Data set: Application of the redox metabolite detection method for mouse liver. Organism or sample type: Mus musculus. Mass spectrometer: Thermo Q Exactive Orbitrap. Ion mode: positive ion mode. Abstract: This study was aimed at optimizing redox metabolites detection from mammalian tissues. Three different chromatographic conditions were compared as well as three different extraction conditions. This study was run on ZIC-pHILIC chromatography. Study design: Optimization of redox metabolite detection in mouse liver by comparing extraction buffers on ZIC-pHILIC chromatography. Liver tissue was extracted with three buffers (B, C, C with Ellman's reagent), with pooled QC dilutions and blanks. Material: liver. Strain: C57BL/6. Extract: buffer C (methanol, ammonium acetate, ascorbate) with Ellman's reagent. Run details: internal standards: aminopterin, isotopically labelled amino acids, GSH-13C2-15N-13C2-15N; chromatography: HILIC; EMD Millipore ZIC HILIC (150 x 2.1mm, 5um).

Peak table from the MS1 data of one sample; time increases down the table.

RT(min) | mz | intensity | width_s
5.01 | 654.566 | 4.4e4 | 49
5.01 | 685.012 | 3.8e4 | 18
5.01 | 444.308 | 2.7e4 | 24
5.01 | 239.128 | 2.5e4 | 15
5.04 | 229.154 | 4.4e4 | 21
5.04 | 149.064 | 4.1e4 | 55
5.04 | 370.432 | 3.2e4 | 57
5.06 | 416.215 | 2.6e4 | 33
5.09 | 573.492 | 1.1e5 | 110
5.09 | 656.582 | 6.9e4 | 110
5.09 | 858.896 | 6.6e4 | 57
5.09 | 432.238 | 5.3e4 | 137
5.09 | 928.831 | 4.8e4 | 109
5.09 | 333.300 | 3.6e4 | 54
5.09 | 278.269 | 3.6e4 | 85
5.09 | 280.162 | 3.4e4 | 39
5.09 | 109.101 | 3.0e4 | 66
5.09 | 314.147 | 2.8e4 | 13
5.09 | 865.802 | 2.4e4 | 19
5.09 | 780.551 | 2.2e4 | 12
5.11 | 408.273 | 7.8e4 | 231
5.11 | 237.170 | 4.4e4 | 224
5.11 | 102.055 | 4.2e4 | 48
5.11 | 332.999 | 3.7e4 | 48
5.11 | 127.112 | 3.6e4 | 33
5.11 | 452.394 | 3.6e4 | 136
5.14 | 255.091 | 7.3e4 | 25
5.14 | 425.364 | 2.7e4 | 7
5.16 | 456.917 | 6.3e4 | 86
5.16 | 198.113 | 3.3e4 | 18
5.19 | 601.523 | 3.8e4 | 95
5.19 | 480.234 | 3.6e4 | 22
5.19 | 183.102 | 3.5e4 | 39
5.19 | 205.118 | 3.0e4 | 31
5.19 | 234.149 | 3.0e4 | 12
5.19 | 612.182 | 2.4e4 | 36
5.21 | 143.154 | 6.6e4 | 66
5.21 | 629.553 | 3.3e4 | 63
5.21 | 130.123 | 2.8e4 | 12
5.21 | 666.603 | 2.6e4 | 25
